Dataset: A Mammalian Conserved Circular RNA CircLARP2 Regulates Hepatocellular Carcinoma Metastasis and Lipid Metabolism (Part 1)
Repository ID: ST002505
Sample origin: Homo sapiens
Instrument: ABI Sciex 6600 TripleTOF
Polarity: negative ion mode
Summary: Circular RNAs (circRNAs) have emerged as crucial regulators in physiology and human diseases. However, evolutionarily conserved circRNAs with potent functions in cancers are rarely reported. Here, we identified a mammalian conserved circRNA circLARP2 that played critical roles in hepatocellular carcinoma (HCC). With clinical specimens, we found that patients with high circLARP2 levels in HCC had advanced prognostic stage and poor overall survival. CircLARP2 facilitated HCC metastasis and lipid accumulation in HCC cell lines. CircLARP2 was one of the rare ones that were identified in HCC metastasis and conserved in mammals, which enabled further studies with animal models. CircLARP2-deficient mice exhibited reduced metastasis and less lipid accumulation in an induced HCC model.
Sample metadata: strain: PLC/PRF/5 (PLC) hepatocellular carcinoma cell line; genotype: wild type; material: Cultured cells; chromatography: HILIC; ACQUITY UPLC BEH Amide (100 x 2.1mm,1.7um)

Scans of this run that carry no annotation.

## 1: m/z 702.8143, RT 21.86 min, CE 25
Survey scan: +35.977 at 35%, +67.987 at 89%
102.9555 (28)
112.9848 (100)
174.9569 (55)
206.0405 (29)
278.9152 (41)
294.8888 (44)
304.9149 (78)
430.8707 (38)

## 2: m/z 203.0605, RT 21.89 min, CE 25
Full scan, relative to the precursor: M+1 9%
114.9378 (4)
118.9656 (10)
156.9994 (6)
158.9976 (5)
161.0130 (100)
203.0606 (25)

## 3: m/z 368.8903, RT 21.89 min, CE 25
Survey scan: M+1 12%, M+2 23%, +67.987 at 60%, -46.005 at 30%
115.9202 (5)
164.9270 (100)
174.9557 (37)
232.9201 (50)
300.8457 (16)
300.9116 (8)
301.9481 (5)

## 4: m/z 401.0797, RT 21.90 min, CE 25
101.8924 (12)
112.9850 (91)
174.9558 (12)
180.9732 (24)
198.8487 (12)
248.9001 (100)
264.8763 (38)
264.9376 (40)
284.1618 (12)
307.0230 (25)
313.0984 (30)
331.1114 (88)
333.0030 (32)
357.0891 (81)

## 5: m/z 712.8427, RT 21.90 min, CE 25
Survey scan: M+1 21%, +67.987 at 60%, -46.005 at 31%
102.9563 (8)
112.9852 (26)
147.1914 (8)
172.0441 (8)
174.9568 (13)
214.2199 (25)
288.9403 (11)
301.9018 (10)
304.9152 (100)
351.3080 (8)
372.9041 (15)
440.8336 (28)
508.8205 (17)

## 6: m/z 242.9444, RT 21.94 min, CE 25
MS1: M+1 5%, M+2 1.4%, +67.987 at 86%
146.9608 (26)
174.9560 (100)

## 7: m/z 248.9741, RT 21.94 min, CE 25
112.9849 (90)
180.9117 (100)
198.9228 (8)
248.9740 (98)

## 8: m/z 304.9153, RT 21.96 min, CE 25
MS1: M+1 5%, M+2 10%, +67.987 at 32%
146.9608 (17)
174.9559 (100)
304.9153 (4)

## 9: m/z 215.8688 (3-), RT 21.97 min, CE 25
96.9596 (10)
101.1215 (6)
125.8726 (100)
157.8628 (99)
160.1681 (7)
192.6282 (6)
203.2114 (7)
299.0863 (6)
329.5239 (6)
346.6258 (7)
359.4421 (6)
418.7847 (6)
484.2563 (6)

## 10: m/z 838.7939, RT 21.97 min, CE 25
112.9849 (69)
180.2010 (41)
214.0806 (100)
360.0412 (42)
377.6529 (42)

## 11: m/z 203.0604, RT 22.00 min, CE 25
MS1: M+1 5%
114.9379 (5)
118.9656 (10)
156.9988 (7)
158.9972 (5)
161.0130 (100)
203.0605 (26)

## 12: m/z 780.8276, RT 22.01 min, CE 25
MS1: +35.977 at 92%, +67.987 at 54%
112.9854 (43)
174.9582 (18)
301.9104 (21)
304.9153 (100)
440.8295 (28)
506.1712 (16)
508.8181 (26)

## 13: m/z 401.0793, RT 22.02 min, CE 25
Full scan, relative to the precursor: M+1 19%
112.9849 (95)
174.9565 (17)
196.8860 (20)
216.9426 (18)
248.8997 (84)
264.8740 (36)
264.9365 (42)
307.0247 (22)
307.7131 (16)
313.0998 (45)
331.1100 (100)
333.0041 (25)
356.9915 (19)
357.0894 (66)

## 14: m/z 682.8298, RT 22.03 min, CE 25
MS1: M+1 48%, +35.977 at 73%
112.9851 (100)
174.0250 (42)
215.2217 (32)
410.8780 (67)
459.0843 (40)
478.8748 (42)

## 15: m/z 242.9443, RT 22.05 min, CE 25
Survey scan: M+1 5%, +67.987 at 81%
146.9608 (27)
174.9559 (100)

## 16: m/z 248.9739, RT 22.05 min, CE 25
112.9849 (85)
180.9116 (100)
198.9228 (8)
248.9740 (96)

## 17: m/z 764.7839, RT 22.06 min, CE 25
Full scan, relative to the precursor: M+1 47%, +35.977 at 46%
102.9564 (40)
112.9853 (100)
129.9753 (33)
165.8259 (37)
174.9569 (44)
193.0503 (33)
288.9396 (43)
304.9146 (48)
656.4801 (38)

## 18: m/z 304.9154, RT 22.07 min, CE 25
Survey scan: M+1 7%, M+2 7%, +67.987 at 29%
146.9608 (16)
174.9560 (100)

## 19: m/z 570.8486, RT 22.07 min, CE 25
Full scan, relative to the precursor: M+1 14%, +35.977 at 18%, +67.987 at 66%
104.8935 (5)
112.9852 (6)
174.9566 (42)
213.7514 (10)
304.9155 (100)
309.0152 (5)
366.8989 (8)
434.8764 (32)
560.9415 (6)

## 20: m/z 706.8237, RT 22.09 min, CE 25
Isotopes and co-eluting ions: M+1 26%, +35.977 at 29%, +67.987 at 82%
102.9563 (14)
112.9849 (41)
125.9607 (10)
174.9559 (33)
215.1283 (13)
304.9146 (100)
434.8734 (96)
502.8637 (17)
622.0591 (11)
699.4623 (11)

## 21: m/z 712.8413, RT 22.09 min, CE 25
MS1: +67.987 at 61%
102.9564 (9)
112.9850 (26)
174.9562 (21)
213.7657 (29)
221.0168 (8)
243.8458 (8)
262.1959 (8)
301.9448 (12)
304.9151 (100)
337.3442 (7)
372.9067 (12)
386.2499 (7)
440.8296 (22)
508.8200 (20)

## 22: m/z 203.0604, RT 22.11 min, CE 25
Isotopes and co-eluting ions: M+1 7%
114.9380 (7)
118.9654 (11)
156.9991 (7)
161.0130 (100)
203.0604 (23)

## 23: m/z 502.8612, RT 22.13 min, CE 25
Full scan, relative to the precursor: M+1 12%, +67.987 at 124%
174.9559 (49)
214.8311 (9)
214.8510 (8)
259.9224 (4)
265.0384 (4)
288.2841 (5)
304.9153 (100)
340.9215 (4)
366.8981 (5)
434.8742 (10)
497.9896 (4)

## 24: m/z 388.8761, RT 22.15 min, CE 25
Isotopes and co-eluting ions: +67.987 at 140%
78.4778 (8)
174.9560 (100)
188.3161 (12)
252.9128 (16)

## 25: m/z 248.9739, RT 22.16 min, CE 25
112.9850 (79)
180.9115 (96)
198.9225 (8)
248.9741 (100)

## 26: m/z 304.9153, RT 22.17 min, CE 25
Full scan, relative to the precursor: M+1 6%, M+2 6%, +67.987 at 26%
146.9608 (17)
174.9560 (100)

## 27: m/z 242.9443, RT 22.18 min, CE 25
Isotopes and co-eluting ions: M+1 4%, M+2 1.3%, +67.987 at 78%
146.9608 (27)
174.9560 (100)

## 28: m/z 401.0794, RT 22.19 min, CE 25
112.9853 (76)
159.0439 (16)
174.9556 (24)
196.8880 (20)
218.1013 (19)
248.9023 (60)
264.8745 (35)
264.9368 (51)
313.1000 (61)
331.1113 (100)
357.0891 (67)

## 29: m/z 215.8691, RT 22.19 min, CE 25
125.8727 (85)
157.8628 (100)
213.9574 (13)

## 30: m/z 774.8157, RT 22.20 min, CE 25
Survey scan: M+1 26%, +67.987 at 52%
112.9848 (41)
174.9565 (29)
275.0444 (20)
304.9165 (100)
434.8758 (90)
570.7869 (20)

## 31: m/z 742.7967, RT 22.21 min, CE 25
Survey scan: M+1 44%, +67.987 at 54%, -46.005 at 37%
80.8769 (25)
112.9849 (78)
132.0338 (22)
170.2057 (24)
213.8065 (78)
367.2868 (27)
393.3192 (25)
408.8748 (37)
422.2640 (23)
526.3823 (24)
526.4970 (27)
538.8344 (100)
582.4523 (26)
678.7042 (27)

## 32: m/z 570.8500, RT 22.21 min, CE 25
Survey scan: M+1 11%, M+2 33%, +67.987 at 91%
112.9852 (5)
174.9560 (34)
216.1204 (7)
304.9153 (100)
358.6893 (4)
366.8992 (7)
434.8741 (32)

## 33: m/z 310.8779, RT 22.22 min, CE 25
174.9559 (100)
242.9441 (15)
282.8769 (10)

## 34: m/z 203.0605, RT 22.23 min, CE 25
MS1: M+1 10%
118.9657 (9)
156.9987 (4)
158.9968 (6)
161.0130 (100)
203.0601 (26)

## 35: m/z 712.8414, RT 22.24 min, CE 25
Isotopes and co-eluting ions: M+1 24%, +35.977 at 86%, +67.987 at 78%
112.9851 (25)
119.0691 (7)
137.9354 (8)
174.9560 (19)
214.1064 (21)
214.1272 (9)
242.9446 (8)
267.9063 (7)
304.9148 (100)
372.9060 (21)
440.8305 (17)
508.8198 (21)
627.4839 (8)

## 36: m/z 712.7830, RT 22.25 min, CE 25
100.9680 (7)
112.9852 (21)
113.8445 (7)
174.9557 (17)
214.9334 (18)
278.9164 (9)
304.9153 (100)
310.8684 (8)
372.9002 (17)
440.8306 (23)
467.9718 (7)
474.5070 (8)
508.8226 (15)
681.1802 (7)

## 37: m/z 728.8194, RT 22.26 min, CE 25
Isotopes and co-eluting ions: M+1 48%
85.9855 (22)
112.9849 (100)
117.0206 (27)
174.9558 (44)
304.9151 (97)
326.8537 (26)
350.0563 (33)
358.9633 (28)

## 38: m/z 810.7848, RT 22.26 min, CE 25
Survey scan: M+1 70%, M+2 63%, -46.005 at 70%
112.9847 (65)
174.9566 (40)
192.0417 (48)
301.9469 (44)
308.8342 (36)
538.8359 (100)

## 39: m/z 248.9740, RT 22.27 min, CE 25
112.9849 (77)
180.9113 (90)
198.9226 (9)
248.9740 (100)

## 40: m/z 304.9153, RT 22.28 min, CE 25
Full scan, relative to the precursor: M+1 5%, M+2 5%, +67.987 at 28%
146.9608 (16)
174.9559 (100)
304.9150 (4)

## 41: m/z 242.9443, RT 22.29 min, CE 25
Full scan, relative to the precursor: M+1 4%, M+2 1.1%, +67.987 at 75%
146.9608 (26)
174.9559 (100)

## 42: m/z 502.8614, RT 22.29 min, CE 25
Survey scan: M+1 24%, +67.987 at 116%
174.9561 (55)
199.8136 (4)
204.9878 (4)
259.7554 (4)
304.9151 (100)
366.8924 (4)
434.8745 (13)

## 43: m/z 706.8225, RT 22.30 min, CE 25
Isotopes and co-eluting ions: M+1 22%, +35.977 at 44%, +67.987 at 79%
112.9852 (23)
174.9563 (28)
304.9154 (100)
434.8745 (96)
502.8697 (12)

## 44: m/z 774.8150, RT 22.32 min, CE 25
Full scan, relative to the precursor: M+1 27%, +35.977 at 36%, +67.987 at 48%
102.9561 (21)
112.1072 (14)
112.9847 (34)
174.9556 (33)
214.1315 (37)
214.1510 (17)
304.9153 (70)
315.8780 (16)
434.8748 (100)
500.3449 (18)
502.8652 (20)
622.6185 (16)

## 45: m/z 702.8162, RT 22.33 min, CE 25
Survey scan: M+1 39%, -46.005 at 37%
112.9853 (100)
174.9563 (54)
183.0305 (29)
197.1959 (28)
281.0970 (33)
294.8882 (79)
304.9158 (73)
346.9037 (29)
362.8851 (45)
412.3107 (31)
449.4356 (32)
532.5369 (34)

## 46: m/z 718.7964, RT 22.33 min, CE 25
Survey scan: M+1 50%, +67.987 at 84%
80.9511 (26)
90.9504 (26)
112.9851 (87)
174.9559 (85)
206.1667 (27)
242.9440 (78)
301.9454 (38)
304.9154 (38)
310.9299 (51)
377.0152 (28)
378.8606 (71)
446.8500 (100)
458.5341 (28)
514.8326 (38)

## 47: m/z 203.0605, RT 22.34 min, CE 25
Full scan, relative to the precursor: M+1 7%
114.9378 (5)
118.9658 (10)
156.9990 (5)
158.9968 (4)
161.0130 (100)
203.0603 (24)

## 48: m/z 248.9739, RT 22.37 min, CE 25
112.9849 (68)
152.9172 (3)
180.9111 (77)
198.9224 (6)
248.9740 (100)

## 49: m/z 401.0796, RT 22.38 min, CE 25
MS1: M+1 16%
112.9852 (94)
151.8261 (23)
174.9559 (31)
248.9023 (100)
264.8733 (49)
264.9375 (48)
301.9044 (27)
313.1010 (31)
331.1108 (97)
333.0031 (39)
357.0904 (96)

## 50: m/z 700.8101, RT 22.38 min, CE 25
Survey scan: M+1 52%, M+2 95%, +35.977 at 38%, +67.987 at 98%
77.9131 (12)
112.9853 (27)
165.8849 (13)
174.9564 (52)
227.0961 (14)
301.9461 (32)
304.9141 (100)
365.2604 (15)
434.8754 (51)
564.8406 (16)
639.7087 (14)

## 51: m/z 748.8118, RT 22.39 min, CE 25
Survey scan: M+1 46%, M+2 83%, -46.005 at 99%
81.8802 (23)
112.9849 (52)
261.2780 (26)
343.0815 (25)
408.8751 (100)
476.8618 (74)

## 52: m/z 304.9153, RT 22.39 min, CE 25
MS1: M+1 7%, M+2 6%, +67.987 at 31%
146.9608 (16)
174.9559 (100)

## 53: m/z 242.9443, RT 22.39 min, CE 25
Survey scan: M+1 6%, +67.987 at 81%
146.9608 (26)
174.9560 (100)

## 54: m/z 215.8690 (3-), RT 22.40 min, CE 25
96.8546 (4)
125.8728 (93)
157.8628 (100)
172.9296 (4)
214.1069 (10)
214.1267 (6)
221.2320 (5)
285.4890 (6)
301.9070 (10)
379.9888 (5)
428.1750 (4)

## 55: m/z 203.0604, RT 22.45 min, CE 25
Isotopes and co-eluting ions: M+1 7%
114.9381 (4)
118.9658 (9)
156.9985 (4)
158.9974 (5)
161.0130 (100)
203.0604 (24)

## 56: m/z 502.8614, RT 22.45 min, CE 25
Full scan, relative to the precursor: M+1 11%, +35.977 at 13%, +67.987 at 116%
174.9559 (45)
304.9153 (100)
434.8733 (9)

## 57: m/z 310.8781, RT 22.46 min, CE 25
174.9559 (100)
242.9441 (14)
282.8771 (10)

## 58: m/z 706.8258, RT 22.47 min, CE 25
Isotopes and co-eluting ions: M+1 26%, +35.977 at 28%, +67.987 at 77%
112.9850 (32)
119.9556 (8)
142.9859 (8)
174.9565 (38)
201.1478 (7)
213.8167 (32)
304.9147 (100)
434.8748 (95)
502.8696 (12)
523.7462 (9)
559.7292 (10)

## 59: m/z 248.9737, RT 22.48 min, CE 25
112.9850 (73)
180.9107 (72)
198.9227 (6)
220.9084 (3)
248.9740 (100)

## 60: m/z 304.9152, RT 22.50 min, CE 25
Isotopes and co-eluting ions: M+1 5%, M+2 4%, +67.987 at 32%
146.9608 (17)
174.9559 (100)
